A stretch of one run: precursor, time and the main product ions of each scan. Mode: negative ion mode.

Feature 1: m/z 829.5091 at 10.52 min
[235.0821:0.04]
[247.1733:0.03]
[249.1866:0.56]
[250.1889:0.11]
[253.0910:0.03]
[301.2173:1.00]
[302.2189:0.17]
[303.2256:0.04]
[485.2737:0.05]
[486.2797:0.03]
[537.3094:0.10]
[538.3113:0.04]
[769.4850:0.03]
[770.4970:0.02]
[785.6690:0.08]

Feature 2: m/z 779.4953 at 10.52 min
[126.9058:0.02]
[166.8246:0.02]
[235.0814:0.09]
[249.1858:1.00]
[250.1913:0.12]
[251.2013:0.92]
[252.2044:0.15]
[253.0919:0.06]
[303.2263:0.02]
[449.2931:0.03]
[485.2745:0.07]
[486.2738:0.03]
[487.2900:0.15]
[488.2950:0.12]
[489.2986:0.02]
[617.4874:0.02]
[702.5218:0.03]
[719.4694:0.08]
[720.4742:0.02]
[779.5006:0.02]

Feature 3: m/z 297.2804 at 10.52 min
[221.0685:1.00]
[297.2811:0.83]

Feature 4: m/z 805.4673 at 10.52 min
[126.9051:0.73]
[161.1039:0.50]
[249.1880:0.50]
[276.2056:0.36]
[329.2909:0.43]
[805.4602:1.00]

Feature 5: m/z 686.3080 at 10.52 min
[306.0481:0.18]
[312.2823:0.31]
[312.2929:0.28]
[516.2837:0.14]
[641.5685:1.00]
[642.5798:0.28]
[684.5131:0.14]

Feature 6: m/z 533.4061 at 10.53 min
[126.9045:0.08]
[203.1100:0.02]
[388.2813:0.02]
[473.3853:1.00]
[474.2961:0.02]
[474.3867:0.39]
[475.1698:0.02]
[475.3827:0.09]

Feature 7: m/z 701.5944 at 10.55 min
[126.9042:0.03]
[312.2925:0.17]
[313.2924:0.11]
[457.2752:0.04]
[476.2754:0.06]
[641.5726:1.00]
[642.5737:0.53]
[643.5748:0.22]

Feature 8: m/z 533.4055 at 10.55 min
[126.9040:0.04]
[219.0907:0.03]
[387.2801:0.02]
[473.3846:1.00]
[474.3862:0.27]
[475.3837:0.10]
[533.3995:0.02]

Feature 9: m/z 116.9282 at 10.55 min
[100.9256:0.39]
[116.9285:1.00]

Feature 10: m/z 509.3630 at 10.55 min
[126.9065:1.00]

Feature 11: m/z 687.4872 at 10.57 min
[116.9266:0.02]
[312.2964:0.03]
[641.5724:0.29]
[642.5751:0.13]
[643.5588:0.03]
[687.4861:1.00]

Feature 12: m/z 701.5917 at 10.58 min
[227.2074:0.03]
[309.9182:0.04]
[312.2918:0.24]
[313.2969:0.04]
[476.2720:0.04]
[516.2817:0.04]
[641.5714:1.00]
[642.5748:0.67]
[642.6059:0.06]
[643.5776:0.17]
[671.3438:0.03]

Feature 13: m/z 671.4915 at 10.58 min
[126.9045:0.33]
[269.2482:0.29]
[281.2461:1.00]
[282.2775:0.43]
[396.1117:0.40]
[615.3312:0.38]
[671.4952:0.96]

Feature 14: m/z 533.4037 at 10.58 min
[126.9047:0.05]
[457.3509:0.02]
[473.3842:1.00]
[474.3873:0.37]
[475.3866:0.07]

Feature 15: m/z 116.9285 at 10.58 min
[100.9257:0.57]
[116.9291:1.00]

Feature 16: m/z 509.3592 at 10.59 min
[363.1841:1.00]
[433.2596:0.68]
[465.2466:0.61]

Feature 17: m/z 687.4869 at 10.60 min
[126.9052:0.06]
[312.2925:0.04]
[496.2822:0.04]
[641.5735:0.31]
[642.5745:0.20]
[643.5754:0.06]
[687.4874:1.00]

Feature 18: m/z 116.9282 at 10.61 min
[100.9256:0.52]
[116.9284:1.00]

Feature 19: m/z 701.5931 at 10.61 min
[305.0044:0.04]
[312.2903:0.16]
[313.2956:0.09]
[456.2697:0.04]
[476.2761:0.04]
[476.2852:0.04]
[641.5718:1.00]
[642.5754:0.48]
[643.5755:0.24]

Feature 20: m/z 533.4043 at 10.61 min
[126.9050:0.04]
[473.3838:1.00]
[474.3876:0.33]
[475.3730:0.06]
[475.3861:0.07]

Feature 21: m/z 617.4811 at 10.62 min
[101.0254:0.06]
[283.2633:0.07]
[311.2941:0.07]
[363.1855:1.00]
[364.1828:0.11]
[381.1997:0.11]
[531.3685:0.49]
[532.3735:0.28]
[533.3806:0.11]
[601.4509:0.72]
[602.4529:0.27]
[603.4528:0.13]
[617.4810:0.29]

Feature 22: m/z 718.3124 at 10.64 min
[126.9052:0.21]
[253.2188:0.15]
[255.2354:0.22]
[282.2825:0.22]
[312.2913:1.00]
[313.2828:0.14]
[313.2938:0.23]
[439.2264:0.12]

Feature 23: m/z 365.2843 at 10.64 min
[305.1982:0.92]
[306.2006:0.26]
[365.2844:1.00]

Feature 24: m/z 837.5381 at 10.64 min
[116.9280:0.33]
[126.9041:0.50]
[179.0485:0.26]
[253.0935:0.26]
[255.2335:0.86]
[256.2382:0.15]
[299.2013:0.55]
[300.2061:0.23]
[303.2365:0.19]
[317.2120:1.00]
[318.2159:0.20]
[365.2873:0.15]
[491.3220:0.30]
[492.3210:0.19]
[535.2954:0.29]
[553.3010:0.22]
[693.4576:0.13]
[789.2780:0.13]
[791.5197:0.44]
[791.5382:0.46]
[792.5301:0.33]
[837.5359:0.20]

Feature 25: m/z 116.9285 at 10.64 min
[100.9258:0.47]
[116.9283:1.00]

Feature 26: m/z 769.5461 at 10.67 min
[113.0221:0.03]
[126.9050:0.49]
[255.2322:0.02]
[294.1811:0.02]
[724.6331:0.02]
[767.4816:0.02]
[769.5466:1.00]

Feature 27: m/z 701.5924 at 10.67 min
[305.0010:0.04]
[312.2907:0.18]
[313.2949:0.08]
[476.2754:0.06]
[496.2781:0.03]
[516.2845:0.05]
[641.5128:0.04]
[641.5731:1.00]
[642.5239:0.04]
[642.5763:0.51]
[643.5721:0.08]

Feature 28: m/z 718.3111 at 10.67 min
[253.2190:0.19]
[282.2811:0.18]
[293.7469:0.17]
[312.2920:1.00]
[313.2896:0.12]

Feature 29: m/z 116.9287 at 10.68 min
[100.9252:0.62]
[116.9282:1.00]

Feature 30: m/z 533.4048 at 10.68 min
[126.9052:0.03]
[473.3495:0.02]
[473.3848:1.00]
[474.3860:0.34]
[475.3858:0.10]

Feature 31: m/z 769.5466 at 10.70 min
[113.0245:0.02]
[126.9051:0.22]
[175.0254:0.02]
[255.2309:0.04]
[281.2503:0.01]
[282.2510:0.01]
[703.5417:0.01]
[769.5454:1.00]

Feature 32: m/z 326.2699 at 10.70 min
[267.1042:1.00]

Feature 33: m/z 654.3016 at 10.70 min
[101.0260:0.04]
[112.9858:1.00]
[113.9870:0.06]
[162.9836:0.05]
[312.2890:0.04]

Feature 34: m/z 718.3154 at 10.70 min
[126.9025:0.13]
[249.1872:0.10]
[312.2933:1.00]
[313.2937:0.32]
[413.2085:0.10]
[417.2415:0.11]
[670.5990:0.10]

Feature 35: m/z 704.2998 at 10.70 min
[126.9060:0.06]
[641.5705:0.06]
[641.5833:0.06]
[642.5748:1.00]
[643.5742:0.28]
[644.5793:0.15]

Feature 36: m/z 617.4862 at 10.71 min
[160.1036:0.10]
[363.1837:0.93]
[364.1798:0.26]
[381.1971:0.11]
[531.3723:0.68]
[532.3748:0.41]
[533.3675:0.15]
[601.4482:1.00]
[602.4504:0.39]
[603.4511:0.38]
[612.5334:0.08]
[617.4777:0.22]

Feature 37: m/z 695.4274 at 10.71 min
[363.1832:0.15]
[695.4260:1.00]

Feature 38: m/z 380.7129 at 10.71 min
[126.9040:1.00]
[283.2662:0.20]
[380.7139:0.16]

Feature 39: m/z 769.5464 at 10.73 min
[113.0240:0.03]
[126.9051:0.16]
[129.0190:0.01]
[175.0257:0.01]
[251.1942:0.01]
[255.2323:0.04]
[281.2485:0.03]
[293.1704:0.01]
[434.0227:0.01]
[505.3029:0.01]
[506.2996:0.01]
[709.6920:0.01]
[769.5466:1.00]

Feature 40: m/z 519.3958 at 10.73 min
[164.0466:0.05]
[459.3208:0.09]
[473.3843:1.00]
[474.3879:0.42]

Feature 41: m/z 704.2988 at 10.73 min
[312.2854:0.07]
[641.5704:0.21]
[642.5745:1.00]
[643.5732:0.47]
[644.5801:0.09]

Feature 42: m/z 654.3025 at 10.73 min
[112.9852:0.72]
[113.9899:0.05]
[118.9926:0.32]
[162.9826:1.00]
[312.2913:0.26]
[313.2903:0.05]

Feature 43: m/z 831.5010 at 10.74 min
[126.9047:0.11]
[236.0871:0.09]
[249.1875:0.14]
[301.2167:0.22]
[302.2213:0.17]
[522.2681:0.09]
[537.3062:0.10]
[769.6334:0.11]
[785.6711:1.00]
[786.6738:0.38]
[787.6704:0.17]
[795.5281:0.10]
[831.5007:0.46]

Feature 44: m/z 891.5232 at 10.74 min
[126.9035:0.36]
[183.1035:0.17]
[313.1693:0.17]
[674.4155:0.18]
[705.6257:0.15]
[795.5274:0.62]
[831.5043:1.00]
[832.5089:0.35]
[833.4627:0.18]
[833.5094:0.61]

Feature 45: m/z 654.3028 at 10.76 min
[112.9858:0.18]
[118.9931:0.62]
[126.9041:0.02]
[135.0054:0.04]
[155.0141:0.02]
[162.9822:1.00]
[163.9870:0.06]
[195.0248:0.03]
[312.2909:0.40]
[313.2940:0.12]
[534.3066:0.04]
[535.3043:0.03]

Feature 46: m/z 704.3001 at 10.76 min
[126.9086:0.08]
[312.2871:0.22]
[313.2944:0.09]
[641.5750:0.19]
[642.5474:0.11]
[642.5734:1.00]
[643.5475:0.08]
[643.5732:0.66]
[644.5766:0.14]

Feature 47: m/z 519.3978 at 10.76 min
[126.9036:0.05]
[191.0737:0.05]
[459.3258:0.16]
[460.3277:0.08]
[473.3854:1.00]
[474.3878:0.48]
[475.3902:0.10]

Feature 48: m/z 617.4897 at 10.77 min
[363.1837:1.00]
[364.1862:0.30]
[364.2042:0.07]
[365.1875:0.14]
[531.3704:0.79]
[532.1795:0.07]
[532.3719:0.37]
[601.4500:0.92]
[602.4515:0.41]
[603.4517:0.14]
[617.4836:0.29]

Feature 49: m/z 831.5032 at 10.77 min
[126.9065:0.10]
[249.1880:0.27]
[250.1916:0.11]
[301.2180:0.70]
[302.2208:0.11]
[785.6708:1.00]
[786.6720:0.88]
[787.6696:0.17]
[795.5250:0.14]
[831.5036:0.29]

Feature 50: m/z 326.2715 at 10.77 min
[281.2546:1.00]

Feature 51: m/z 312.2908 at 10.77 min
[253.0887:1.00]
[312.2920:0.73]

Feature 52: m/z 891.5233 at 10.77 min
[126.9043:0.88]
[253.0954:0.41]
[777.5183:0.41]
[831.5073:1.00]
[832.4897:0.44]
[832.5112:0.39]
[833.4870:0.46]
[833.5026:0.49]

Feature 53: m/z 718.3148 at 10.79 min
[116.9268:0.04]
[126.9051:0.05]
[252.1259:0.04]
[312.2921:1.00]
[313.2957:0.23]
[314.3030:0.05]

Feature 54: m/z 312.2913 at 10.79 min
[311.1671:0.62]
[312.2894:1.00]

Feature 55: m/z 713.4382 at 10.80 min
[353.0793:0.14]
[522.5933:0.16]
[649.3956:0.13]
[713.4376:1.00]

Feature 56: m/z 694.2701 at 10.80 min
[126.9068:1.00]
[532.3756:0.83]

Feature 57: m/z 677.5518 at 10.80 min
[126.9050:1.00]

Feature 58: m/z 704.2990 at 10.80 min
[116.9266:0.12]
[227.2042:0.11]
[255.2294:0.10]
[312.2904:0.13]
[312.2973:0.17]
[313.2885:0.09]
[641.5618:0.17]
[641.5742:0.14]
[642.5432:0.24]
[642.5781:1.00]
[643.5771:0.73]
[644.5765:0.13]
[702.5389:0.11]

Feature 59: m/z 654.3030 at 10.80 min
[118.9157:0.03]
[118.9925:0.54]
[119.9955:0.03]
[162.9822:1.00]
[239.0178:0.04]
[312.2894:0.46]
[313.2960:0.13]

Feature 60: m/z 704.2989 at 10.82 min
[126.9048:0.15]
[312.2952:0.27]
[313.2938:0.10]
[641.5702:0.22]
[642.5748:1.00]
[643.5747:0.49]
[644.5836:0.14]

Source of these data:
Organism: Asparagopsis taxiformis
Instrument: Bruker timsTOF
Material: gametophyte thalli
Sampling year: 2021
Extract: crude extract
Time: Winter
This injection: sample source: sample
Title: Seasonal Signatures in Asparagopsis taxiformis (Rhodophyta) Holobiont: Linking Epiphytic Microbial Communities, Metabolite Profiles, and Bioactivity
